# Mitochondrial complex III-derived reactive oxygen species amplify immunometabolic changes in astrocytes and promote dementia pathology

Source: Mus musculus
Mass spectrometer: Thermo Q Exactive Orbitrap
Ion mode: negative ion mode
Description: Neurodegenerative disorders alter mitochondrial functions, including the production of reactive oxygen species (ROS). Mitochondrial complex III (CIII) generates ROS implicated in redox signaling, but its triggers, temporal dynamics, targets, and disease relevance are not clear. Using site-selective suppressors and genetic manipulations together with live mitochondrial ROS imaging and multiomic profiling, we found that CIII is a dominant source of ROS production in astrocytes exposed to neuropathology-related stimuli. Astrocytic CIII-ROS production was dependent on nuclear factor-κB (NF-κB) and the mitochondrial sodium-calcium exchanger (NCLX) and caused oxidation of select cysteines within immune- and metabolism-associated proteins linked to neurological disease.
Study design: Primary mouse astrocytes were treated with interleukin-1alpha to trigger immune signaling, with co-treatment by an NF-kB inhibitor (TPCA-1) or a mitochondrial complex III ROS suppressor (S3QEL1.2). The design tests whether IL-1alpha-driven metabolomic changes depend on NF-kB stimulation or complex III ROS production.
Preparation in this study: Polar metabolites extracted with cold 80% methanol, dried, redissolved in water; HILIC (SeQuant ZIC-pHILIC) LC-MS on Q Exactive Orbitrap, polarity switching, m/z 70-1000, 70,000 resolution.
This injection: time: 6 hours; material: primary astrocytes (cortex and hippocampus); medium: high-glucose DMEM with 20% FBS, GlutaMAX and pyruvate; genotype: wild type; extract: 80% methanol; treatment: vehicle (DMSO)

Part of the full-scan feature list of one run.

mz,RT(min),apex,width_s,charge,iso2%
73.232,12.42,3.0e5,16,-,-
80.963,12.42,2.8e5,11,-,-
74.025,12.42,1.8e5,8,-,-
143.108,12.42,1.5e5,7,-,-
292.937,12.44,4.0e5,17,-,-
176.998,12.44,4.0e5,17,-,-
397.889,12.44,2.4e5,7,-,-
202.072,12.44,2.3e5,13,-,-
293.056,12.44,1.7e5,18,-,-
880.781,12.44,1.3e5,24,-,-
537.742,12.44,5.7e4,16,-,-
156.912,12.46,2.7e5,4,-,-
316.868,12.46,1.8e5,6,-,-
136.040,12.46,1.6e5,7,-,-
791.319,12.46,1.6e5,14,-,-
77.884,12.46,6.9e4,17,-,-
194.969,12.48,2.9e5,12,-,-
146.028,12.48,2.8e5,12,-,-
514.824,12.48,2.5e5,34,-,-
176.918,12.48,2.4e5,14,-,-
176.876,12.48,2.3e5,14,-,-
192.014,12.48,1.8e5,10,-,-
167.997,12.48,1.6e5,8,-,-
330.879,12.48,7.2e4,42,-,-
496.862,12.50,2.6e5,39,-,-
175.947,12.50,2.1e5,22,-,-
632.768,12.50,1.3e5,5,-,-
142.975,12.50,7.3e4,18,-,-
278.934,12.50,6.6e4,18,-,-
135.045,12.52,3.7e5,374,-,-
178.960,12.52,2.9e5,30,-,-
732.721,12.52,2.8e5,25,-,-
138.020,12.52,2.6e5,114,-,-
273.001,12.52,2.4e5,10,-,-
99.020,12.52,2.4e5,409,-,-
96.976,12.52,2.4e5,12,-,-
634.744,12.52,1.9e5,22,-,-
140.035,12.52,1.8e5,306,-,-
96.983,12.52,1.4e5,17,-,-
189.051,12.52,1.3e5,20,-,-
207.051,12.52,1.2e5,64,-,-
289.990,12.52,6.7e4,10,-,-
96.976,12.54,3.6e5,17,-,-
96.977,12.54,2.2e5,13,-,-
181.072,12.54,1.3e5,11,-,-
171.103,12.54,1.1e5,8,-,-
135.031,12.54,9.3e4,12,-,-
117.021,12.54,5.6e4,12,-,-
96.945,12.56,4.5e5,10,-,-
176.947,12.56,3.3e5,14,-,-
125.024,12.56,2.3e5,100,-,-
193.035,12.56,1.9e5,12,-,-
271.932,12.56,1.3e5,14,-,-
176.954,12.56,1.2e5,18,-,-
191.056,12.56,1.2e5,137,-,-
157.014,12.56,1.1e5,18,-,-
374.913,12.56,9.9e4,17,-,-
513.822,12.58,3.2e5,35,-,-
143.071,12.58,2.2e5,302,-,-
194.979,12.58,1.6e5,10,-,-
124.051,12.58,1.2e5,88,-,-
258.926,12.58,1.2e5,18,-,-
277.938,12.58,4.1e4,11,-,-
159.965,12.58,3.6e4,20,-,-
195.017,12.60,4.0e5,16,-,-
240.978,12.60,1.1e5,6,-,-
495.866,12.60,7.3e4,21,-,-
416.842,12.62,1.7e5,23,-,-
139.004,12.62,1.4e5,63,-,-
261.028,12.62,1.0e5,11,-,-
272.008,12.62,7.0e4,19,-,-
162.041,12.62,3.7e4,12,-,-
86.025,12.64,1.2e5,58,-,-
115.015,12.64,1.2e5,304,-,-
454.976,12.64,1.1e5,17,-,-
474.812,12.64,7.0e4,7,-,-
478.921,12.64,6.8e4,20,-,-
240.081,12.64,6.7e4,15,-,-
202.932,12.64,4.3e4,12,-,-
120.038,12.66,1.7e5,304,-,-
141.030,12.66,1.2e5,304,-,-
652.755,12.66,1.1e5,26,-,-
154.014,12.66,9.7e4,262,-,-
94.990,12.66,9.0e4,13,-,-
233.155,12.66,7.8e4,10,-,-
96.009,12.66,7.4e4,298,-,-
171.139,12.66,6.4e4,146,-,-
394.846,12.66,5.7e4,7,-,-
174.041,12.66,5.0e4,10,-,-
436.827,12.68,1.0e5,27,-,-
220.970,12.68,8.7e4,9,-,-
127.040,12.68,8.4e4,72,-,-
98.949,12.68,7.4e4,41,-,-
612.801,12.68,6.9e4,26,-,-
187.097,12.68,6.3e4,9,-,-
125.044,12.68,6.2e4,10,-,-
178.884,12.70,3.6e5,36,-,-
87.020,12.70,2.1e5,405,-,-
534.804,12.70,1.8e5,42,-,-
154.975,12.70,6.7e4,20,-,-
198.959,12.70,6.7e4,20,-,-
139.051,12.70,6.0e4,93,-,-
158.910,12.70,5.5e4,12,-,-
611.798,12.70,5.3e4,5,-,-
364.944,12.70,5.0e4,25,-,-
108.045,12.70,4.8e4,23,-,-
113.024,12.72,4.2e5,285,-,-
172.025,12.72,1.8e5,17,-,-
279.566,12.72,1.7e5,12,2,-
154.087,12.72,9.8e4,195,-,-
151.040,12.72,9.3e4,306,-,-
203.056,12.72,6.3e4,18,-,-
806.751,12.72,5.5e4,10,-,-
134.036,12.72,5.1e4,27,-,-
176.999,12.72,4.7e4,15,-,-
139.040,12.72,4.2e4,11,-,-
316.909,12.72,3.9e4,15,-,-
387.092,12.74,2.4e5,12,-,-
560.139,12.74,1.9e5,15,-,-
608.836,12.74,1.3e5,27,-,-
95.025,12.74,1.1e5,304,-,-
158.046,12.74,1.0e5,108,-,-
159.066,12.74,8.2e4,309,-,-
156.066,12.74,8.1e4,294,-,-
136.991,12.74,6.6e4,294,-,-
151.061,12.74,4.2e4,6,-,-
149.994,12.74,3.8e4,9,-,-
137.024,12.76,1.8e5,304,-,-
139.017,12.76,1.3e5,88,-,-
97.974,12.76,1.1e5,6,-,-
137.987,12.76,8.8e4,82,-,-
82.041,12.76,8.6e4,30,-,-
116.983,12.76,8.1e4,29,-,-
155.071,12.76,4.6e4,19,-,-
185.118,12.76,4.4e4,11,-,-
216.013,12.76,4.1e4,14,-,-
197.895,12.78,4.7e5,34,1,-
706.811,12.78,9.0e4,21,-,-
101.061,12.78,8.8e4,38,-,-
114.936,12.78,7.1e4,16,-,-
129.030,12.78,6.8e4,295,-,-
271.104,12.78,6.3e4,11,-,-
131.071,12.78,5.4e4,306,-,-
139.938,12.78,3.8e4,15,-,-
137.940,12.80,2.3e5,34,-,-
261.001,12.80,1.5e5,15,-,-
207.014,12.80,1.5e5,14,-,-
156.001,12.80,8.4e4,297,-,-
127.004,12.80,7.2e4,117,-,-
339.036,12.80,5.1e4,16,-,-
173.009,12.80,4.8e4,9,-,-
561.143,12.80,4.3e4,11,-,-
227.202,12.80,4.2e4,15,-,-
242.991,12.82,4.8e5,14,1,-
194.901,12.82,2.4e5,28,-,-
294.872,12.82,6.4e4,23,-,-
322.114,12.82,4.2e4,10,-,-
150.056,12.82,3.9e4,16,-,-
262.093,12.82,3.9e4,12,-,-
510.859,12.84,2.5e5,26,-,-
193.953,12.84,2.2e5,30,-,-
155.046,12.84,1.2e5,303,-,-
157.087,12.84,1.1e5,298,-,-
432.856,12.84,9.8e4,37,-,-
511.846,12.84,5.2e4,25,-,-
139.999,12.84,4.7e4,36,-,-
212.075,12.84,3.8e4,12,-,-
241.059,12.86,2.3e5,22,-,-
198.893,12.86,1.2e5,38,-,-
268.988,12.86,9.4e4,11,-,-
124.007,12.86,8.2e4,21,-,-
142.014,12.86,5.0e4,192,-,-
284.947,12.86,4.8e4,9,-,-
730.755,12.86,4.7e4,9,-,-
554.778,12.86,4.5e4,21,-,-
387.010,12.88,1.9e5,16,-,-
210.007,12.88,1.6e5,15,-,-
103.004,12.88,1.4e5,14,-,-
110.025,12.88,1.2e5,402,-,-
145.020,12.88,9.3e4,6,-,-
227.015,12.88,5.6e4,296,-,-
149.024,12.88,5.5e4,32,-,-
72.009,12.88,4.3e4,23,-,-
352.890,12.88,4.1e4,7,-,-
145.025,12.88,3.8e4,16,-,-
75.009,12.90,4.3e5,282,-,-
114.056,12.90,6.7e4,28,-,-
166.018,12.90,5.4e4,15,-,-
179.884,12.90,5.3e4,21,-,-
142.026,12.90,4.6e4,86,-,-
138.056,12.90,4.6e4,10,-,-
253.093,12.90,3.8e4,23,-,-
532.842,12.92,6.9e4,19,-,-
90.028,12.92,6.6e4,236,-,-
480.982,12.92,6.4e4,17,-,-
538.818,12.92,6.0e4,21,-,-
119.025,12.92,4.9e4,27,-,-
336.886,12.92,4.7e4,25,-,-
163.015,12.92,4.5e4,44,-,-
122.025,12.95,4.6e5,6,-,-
133.009,12.95,2.7e5,6,-,-
115.076,12.95,9.9e4,307,-,-
414.886,12.95,4.6e4,22,-,-
826.760,12.95,4.5e4,14,-,-
161.036,12.95,4.3e4,89,-,-
168.043,12.95,4.1e4,30,-,-
532.825,12.97,1.3e5,20,-,-
428.855,12.97,9.2e4,26,-,-
155.021,12.97,6.1e4,15,-,-
188.056,12.97,6.0e4,19,-,-
630.815,12.97,6.0e4,17,-,-
154.026,12.97,5.6e4,124,-,-
728.788,12.97,4.3e4,22,-,-
296.894,12.97,4.2e4,11,-,-
406.075,12.99,1.6e5,11,-,-
425.080,12.99,1.5e5,12,-,-
434.864,12.99,1.0e5,21,-,-
632.781,12.99,7.9e4,17,-,-
96.995,12.99,6.8e4,6,-,-
458.852,12.99,6.7e4,23,-,-
305.032,12.99,5.1e4,11,-,-
552.802,12.99,5.0e4,10,-,-
307.080,12.99,4.9e4,17,-,-
149.061,12.99,4.2e4,209,-,-
308.968,12.99,3.9e4,28,-,-
146.046,13.01,3.8e5,6,-,-
308.098,13.01,3.2e5,12,1,-
281.978,13.01,2.8e5,14,-,-
336.954,13.01,9.0e4,12,-,-
160.061,13.01,8.8e4,15,-,-
145.062,13.01,8.3e4,50,-,-
171.066,13.01,7.8e4,300,-,-
379.955,13.01,7.4e4,11,-,-
185.082,13.01,6.9e4,292,-,-
139.007,13.01,5.4e4,26,-,-
165.030,13.01,4.2e4,12,-,-
401.937,13.01,3.7e4,7,-,-
114.028,13.01,3.6e4,27,-,-
179.046,13.01,3.6e4,32,-,-
242.080,13.03,8.1e4,7,-,-
434.851,13.03,7.1e4,15,-,-
201.135,13.03,5.8e4,14,-,-
99.045,13.03,5.6e4,41,-,-
135.971,13.03,4.7e4,98,-,-
143.046,13.03,3.9e4,135,-,-
116.043,13.03,3.8e4,38,-,-
454.838,13.03,3.6e4,12,-,-
237.980,13.05,3.7e5,14,-,-
133.024,13.05,1.1e5,16,-,-
283.264,13.05,9.3e4,303,-,-
115.000,13.05,5.6e4,10,-,-
114.002,13.05,5.5e4,257,-,-
252.960,13.05,4.6e4,10,-,-
434.930,13.05,4.2e4,10,-,-
130.087,13.07,4.3e5,22,-,-
274.025,13.07,3.3e5,11,-,-
132.973,13.07,2.2e5,11,-,-
139.015,13.07,1.1e5,289,-,-
252.973,13.07,1.1e5,12,-,-
331.947,13.07,1.0e5,12,-,-
294.083,13.07,7.6e4,16,-,-
126.056,13.07,6.0e4,85,-,-
164.035,13.07,5.2e4,26,-,-
120.057,13.07,3.9e4,86,-,-
115.007,13.07,3.9e4,14,-,-
196.013,13.09,1.0e5,12,-,-
290.981,13.09,9.4e4,11,-,-
272.947,13.09,9.4e4,33,-,-
157.062,13.09,5.8e4,36,-,-
350.937,13.09,5.7e4,5,-,-
256.236,13.09,5.1e4,20,-,-
350.949,13.09,4.3e4,6,-,-
268.916,13.09,4.0e4,7,-,-
72.993,13.11,1.3e5,21,-,-
338.988,13.11,1.3e5,23,-,-
941.845,13.11,7.4e4,6,-,-
236.992,13.11,5.3e4,16,-,-
136.048,13.11,4.2e4,11,-,-
308.992,13.13,2.1e5,10,-,-
232.939,13.13,1.2e5,12,-,-
386.969,13.13,5.3e4,6,-,-
351.104,13.13,5.2e4,11,-,-
303.012,13.13,4.2e4,9,-,-
270.038,13.13,3.7e4,10,-,-
821.888,13.15,1.8e5,18,1,-
241.012,13.15,1.5e5,15,-,-
919.865,13.15,9.3e4,10,-,-
215.005,13.15,8.5e4,13,-,-
843.867,13.15,7.8e4,12,-,-
177.078,13.15,6.1e4,294,-,-
94.972,13.15,4.8e4,209,-,-
178.978,13.15,4.0e4,16,-,-
117.056,13.17,9.5e4,292,-,-
154.051,13.17,7.6e4,309,-,-
132.998,13.17,4.8e4,15,-,-
141.056,13.17,4.2e4,28,-,-
264.976,13.19,2.4e5,15,2,-
132.975,13.19,1.4e5,7,-,-
133.056,13.19,1.4e5,13,-,-
734.901,13.19,1.2e5,16,2,-
272.480,13.19,9.6e4,13,-,-
117.008,13.19,7.3e4,18,-,-
661.978,13.19,7.1e4,7,-,-
563.933,13.19,6.9e4,13,-,-
123.902,13.19,6.6e4,198,-,-
167.035,13.19,6.6e4,271,-,-
783.888,13.19,6.5e4,10,-,-
129.092,13.19,5.6e4,128,-,-
153.019,13.19,5.2e4,74,-,-
686.412,13.19,5.2e4,12,2,-
832.876,13.19,4.3e4,11,1,-
282.462,13.21,2.9e5,15,-,-
313.462,13.21,2.5e5,13,-,-
745.893,13.21,1.5e5,26,-,-
311.970,13.21,1.3e5,15,-,-
392.903,13.21,1.0e5,15,-,-
319.043,13.21,8.9e4,28,-,-
212.980,13.21,6.7e4,12,-,-
321.480,13.21,6.3e4,11,-,-
724.412,13.21,5.2e4,12,-,-
701.941,13.21,4.5e4,8,-,-
122.033,13.21,4.3e4,273,-,-
283.461,13.21,3.9e4,6,-,-
516.972,13.23,3.3e5,11,2,-
286.478,13.23,3.2e5,15,2,-
535.037,13.23,2.3e5,13,-,-
334.481,13.23,1.5e5,10,-,-
236.987,13.23,1.5e5,15,-,-
252.490,13.23,1.3e5,16,-,-
176.981,13.23,8.9e4,160,-,-
636.925,13.23,8.3e4,11,2,-
167.046,13.23,7.8e4,67,-,-
155.010,13.23,6.2e4,65,-,-
361.452,13.23,5.5e4,18,-,-
547.504,13.23,5.2e4,13,-,-
372.437,13.23,4.4e4,26,-,-
316.954,13.25,2.4e5,12,-,-
603.965,13.25,2.3e5,18,1,-
609.961,13.25,1.3e5,15,-,-
260.860,13.25,8.4e4,12,-,-
565.962,13.25,8.0e4,10,-,-
235.991,13.25,6.9e4,13,-,-
287.477,13.25,6.5e4,11,-,-
133.052,13.25,6.0e4,122,-,-
168.030,13.25,5.7e4,141,-,-
315.958,13.25,5.0e4,12,-,-
217.003,13.25,4.6e4,36,-,-
169.025,13.25,4.2e4,196,-,-
314.965,13.25,4.0e4,12,-,-
509.943,13.25,3.9e4,7,-,-
311.469,13.27,4.5e5,17,-,-
576.946,13.27,2.3e5,12,2,-
674.923,13.27,2.2e5,15,2,-
294.986,13.27,1.3e5,17,-,-
626.435,13.27,1.2e5,12,1,-
595.491,13.27,7.0e4,13,-,-
859.972,13.27,6.1e4,8,-,-
176.035,13.27,4.9e4,187,-,-
508.012,13.27,4.5e4,15,-,-
841.429,13.27,3.6e4,9,2,-
546.502,13.29,2.1e5,12,2,-
349.054,13.29,1.5e5,22,-,-
647.916,13.29,1.2e5,27,-,-
158.082,13.29,8.2e4,96,-,-
391.021,13.29,6.2e4,183,-,-
573.963,13.29,6.0e4,12,-,-
587.030,13.29,5.7e4,18,-,-
421.425,13.29,5.4e4,34,-,-
890.919,13.29,5.1e4,7,-,-
141.264,13.29,5.0e4,12,-,-
781.454,13.29,5.0e4,7,-,-
830.444,13.29,4.8e4,10,-,-
588.027,13.29,4.3e4,12,-,-
169.062,13.29,4.2e4,291,-,-
676.421,13.29,4.1e4,7,-,-
178.051,13.29,4.1e4,96,-,-
393.044,13.29,3.7e4,5,-,-
454.976,13.31,8.7e4,15,-,-
358.948,13.31,7.2e4,12,-,-
663.024,13.31,6.8e4,16,-,-
735.899,13.31,5.5e4,12,-,-
149.009,13.33,3.3e5,15,-,-
147.020,13.33,8.2e4,276,-,-
225.985,13.33,7.2e4,14,-,-
685.913,13.33,6.2e4,13,-,-
655.468,13.33,4.7e4,12,-,-
782.978,13.33,4.0e4,14,-,-
150.056,13.33,3.7e4,265,-,-
685.007,13.35,7.9e4,19,-,-
156.998,13.35,5.8e4,289,-,-
121.040,13.37,4.0e4,11,-,-
122.036,13.37,3.9e4,97,-,-
145.087,13.37,3.7e4,30,-,-
255.233,13.40,1.9e5,312,-,-
165.019,13.40,1.5e5,19,-,-
170.997,13.40,6.2e4,46,-,-
198.899,13.40,4.4e4,39,-,-
742.068,13.44,1.7e5,16,1,-
500.972,13.44,1.3e5,14,-,-
194.937,13.44,9.0e4,23,-,-
